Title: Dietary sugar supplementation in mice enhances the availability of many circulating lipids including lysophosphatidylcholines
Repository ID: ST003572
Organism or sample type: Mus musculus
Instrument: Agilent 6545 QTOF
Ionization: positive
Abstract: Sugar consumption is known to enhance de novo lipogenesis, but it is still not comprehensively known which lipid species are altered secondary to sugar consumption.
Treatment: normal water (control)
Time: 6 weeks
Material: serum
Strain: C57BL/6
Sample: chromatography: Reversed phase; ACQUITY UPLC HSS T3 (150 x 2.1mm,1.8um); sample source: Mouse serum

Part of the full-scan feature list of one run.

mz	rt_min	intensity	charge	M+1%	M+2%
1028.5	17.75	4.3e2	-	-	-
849.6	17.75	3.4e2	-	-	-
818.6	17.75	1.2e3	-	-	-
538.5	17.75	6.5e2	1	52	-
704.5	17.75	3.6e2	-	-	-
790.5	17.76	2.0e3	1	51	-
560.5	17.76	1.3e3	1	42	-
625.6	17.76	4.2e2	-	-	-
855.7	17.76	4.2e2	-	-	-
961.5	17.77	3.8e2	-	-	-
159.0	17.77	3.5e2	-	-	-
1012.5	17.77	3.4e2	-	-	-
848.6	17.78	6.0e2	-	-	-
338.3	17.80	5.5e2	-	-	-
637.5	17.80	3.3e2	-	-	-
794.6	17.80	3.2e2	-	-	-
752.6	17.83	8.5e2	1	53	-
696.7	17.83	5.1e2	-	-	-
774.6	17.84	4.2e2	-	-	-
335.2	17.86	4.7e2	-	-	-
627.3	17.87	7.5e2	-	-	-
264.9	17.87	4.0e2	-	-	-
429.4	17.87	3.6e2	-	-	-
643.3	17.88	1.0e3	1	40	-
748.5	17.88	5.0e2	-	-	-
614.5	17.88	3.2e2	-	-	-
283.3	17.89	7.5e2	-	-	-
587.5	17.89	3.1e2	-	-	-
673.6	17.89	5.2e2	-	-	-
159.0	17.91	5.3e2	-	-	-
789.6	17.91	4.9e2	-	-	-
744.6	17.92	2.0e3	1	50	-
608.5	17.92	4.6e2	-	-	-
528.4	17.92	4.0e2	-	-	-
586.5	17.92	3.7e2	-	-	-
716.4	17.92	3.4e2	-	-	-
837.6	17.93	5.6e2	-	-	-
220.9	17.94	7.0e2	-	-	-
445.4	17.94	1.5e3	1	41	-
766.5	17.95	1.2e3	1	47	-
820.6	17.96	1.1e3	-	-	-
902.6	17.97	4.4e2	-	-	-
998.3	17.97	4.4e2	-	-	-
919.6	17.97	3.7e2	-	-	-
792.6	17.98	3.5e2	-	-	-
761.6	17.99	4.7e2	-	-	-
842.6	17.99	3.9e2	-	-	-
774.6	18.00	6.0e2	-	-	-
821.6	18.00	4.9e2	-	-	-
660.5	18.01	4.0e2	-	-	-
810.6	18.02	1.5e3	-	-	-
815.6	18.02	3.1e2	-	-	-
835.6	18.03	1.5e3	-	-	-
759.6	18.03	3.3e2	-	-	-
567.4	18.03	3.2e2	-	-	-
679.5	18.04	1.4e3	1	49	-
824.6	18.04	3.6e2	-	-	-
920.6	18.04	2.9e2	-	-	-
360.4	18.04	2.1e3	1	28	-
820.5	18.04	1.6e3	1	53	-
637.5	18.04	6.0e2	1	60	-
528.4	18.04	3.8e2	-	-	-
888.5	18.04	3.4e2	-	-	-
878.7	18.04	3.2e2	-	-	-
563.5	18.05	1.3e3	1	41	-
608.5	18.05	4.7e2	-	-	-
790.6	18.05	3.2e2	-	-	-
863.7	18.06	6.6e2	1	58	-
607.5	18.06	4.9e2	-	-	-
794.6	18.06	4.5e2	-	-	-
685.6	18.06	3.7e2	-	-	-
1492.9	18.07	1.5e3	1	84	-
1470.9	18.07	1.2e3	1	79	-
613.5	18.07	8.4e2	1	56	-
585.5	18.07	8.2e2	-	-	-
284.3	18.07	3.3e2	-	-	-
429.4	18.07	3.2e2	-	-	-
1157.2	18.07	3.2e2	-	-	-
752.6	18.07	3.0e2	-	-	-
905.5	18.07	3.0e2	-	-	-
769.4	18.08	7.6e2	-	-	-
824.6	18.08	6.2e2	1	73	-
704.5	18.08	3.6e2	-	-	-
720.6	18.08	3.2e2	-	-	-
768.9	18.09	9.8e2	1	46	-
718.6	18.09	3.8e2	-	-	-
696.5	18.10	1.0e3	1	48	-
761.6	18.10	9.7e2	1	71	-
684.6	18.12	3.1e2	-	-	-
529.5	18.13	1.2e3	-	-	-
484.4	18.13	4.1e2	-	-	-
689.5	18.13	5.7e2	1	65	-
264.9	18.13	4.5e2	-	-	-
716.4	18.13	3.9e2	-	-	-
1109.7	18.13	3.3e2	-	-	-
775.7	18.13	3.0e2	-	-	-
1110.7	18.16	2.8e2	-	-	-
746.6	18.18	7.2e2	-	-	-
440.4	18.18	3.5e2	-	-	-
748.5	18.19	3.1e2	-	-	-
242.9	18.20	7.8e2	-	-	-
764.6	18.22	4.6e2	-	-	-
450.4	18.22	3.5e2	-	-	-
747.6	18.22	3.5e2	-	-	-
562.5	18.22	3.3e2	-	-	-
788.6	18.23	4.6e2	-	-	-
759.6	18.23	3.4e2	-	-	-
865.7	18.24	4.2e2	-	-	-
907.5	18.24	3.4e2	-	-	-
822.5	18.25	1.2e3	1	60	-
800.6	18.28	1.5e3	1	48	-
655.5	18.28	1.6e3	1	59	-
614.5	18.29	2.8e2	-	-	-
337.3	18.31	5.5e2	-	-	-
822.6	18.31	3.7e2	-	-	-
716.4	18.31	3.7e2	-	-	-
838.6	18.32	4.1e2	-	-	-
227.0	18.32	3.8e2	-	-	-
702.5	18.35	2.8e2	-	-	-
796.6	18.37	6.9e2	-	-	-
575.5	18.37	4.2e2	-	-	-
413.4	18.38	5.7e2	-	-	-
839.7	18.38	3.2e2	-	-	-
796.5	18.38	8.5e2	1	59	-
581.6	18.39	3.4e2	-	-	-
774.5	18.40	1.6e3	1	55	-
788.6	18.40	4.1e2	-	-	-
864.5	18.43	4.1e2	-	-	-
284.3	18.43	2.8e2	-	-	-
159.0	18.44	4.4e2	-	-	-
848.5	18.45	4.2e2	-	-	-
658.5	18.46	5.2e2	-	-	-
762.6	18.47	1.0e3	1	41	-
892.5	18.47	3.5e2	-	-	-
663.5	18.47	1.2e3	1	60	-
679.5	18.47	4.9e2	-	-	-
659.5	18.48	2.9e2	-	-	-
804.5	18.49	4.1e2	-	-	-
704.5	18.49	3.4e2	-	-	-
616.5	18.50	3.7e2	-	-	-
514.4	18.52	9.6e2	-	-	-
515.4	18.52	5.6e2	-	-	-
778.6	18.52	4.7e2	-	-	-
159.0	18.52	3.5e2	-	-	-
537.5	18.53	8.6e2	-	-	-
772.6	18.53	6.8e2	-	-	-
572.4	18.53	4.7e2	-	-	-
529.5	18.54	1.9e3	1	35	-
1506.9	18.54	1.3e3	-	-	-
775.9	18.54	1.0e3	1	46	-
776.4	18.54	8.4e2	-	-	-
748.5	18.54	2.9e2	-	-	-
1484.9	18.55	1.1e3	1	94	-
569.5	18.55	8.3e2	1	51	-
895.6	18.55	3.0e2	-	-	-
833.7	18.57	1.1e3	1	56	-
808.6	18.57	3.2e2	-	-	-
776.6	18.57	1.6e3	1	51	-
1507.9	18.57	1.2e3	1	49	-
802.6	18.57	4.4e2	1	75	-
878.6	18.57	4.1e2	-	-	-
799.5	18.57	3.8e2	-	-	-
585.4	18.57	3.5e2	-	-	-
810.6	18.58	2.0e3	1	53	-
728.6	18.58	1.3e3	-	-	-
705.5	18.58	7.4e2	1	53	-
780.6	18.59	8.2e2	1	53	-
684.6	18.60	1.3e3	1	57	-
790.6	18.60	1.0e3	-	-	-
798.5	18.60	7.0e2	-	-	-
773.6	18.60	2.9e2	-	-	-
729.6	18.62	5.3e2	-	-	-
704.5	18.62	3.1e2	-	-	-
159.0	18.63	4.7e2	-	-	-
429.4	18.63	4.3e2	-	-	-
892.5	18.63	3.6e2	-	-	-
374.4	18.64	1.7e3	-	-	-
748.5	18.65	2.8e2	-	-	-
375.4	18.67	5.7e2	-	-	-
772.6	18.67	3.5e2	-	-	-
559.5	18.70	3.2e2	-	-	-
264.9	18.71	4.4e2	-	-	-
731.6	18.74	1.0e3	-	-	-
704.5	18.74	3.1e2	-	-	-
784.6	18.75	4.1e2	-	-	-
766.6	18.76	1.3e3	-	-	-
484.4	18.76	4.8e2	-	-	-
580.4	18.76	3.5e2	-	-	-
774.5	18.77	5.4e2	-	-	-
753.5	18.77	1.8e3	-	-	-
804.6	18.77	5.9e2	-	-	-
639.5	18.78	4.5e2	-	-	-
756.6	18.80	6.5e2	1	58	-
794.6	18.80	4.0e2	-	-	-
782.6	18.81	2.9e2	-	-	-
716.4	18.81	3.3e2	-	-	-
770.4	18.82	5.9e2	-	-	-
945.7	18.82	3.2e2	-	-	-
537.5	18.82	3.1e2	-	-	-
883.4	18.83	3.0e2	-	-	-
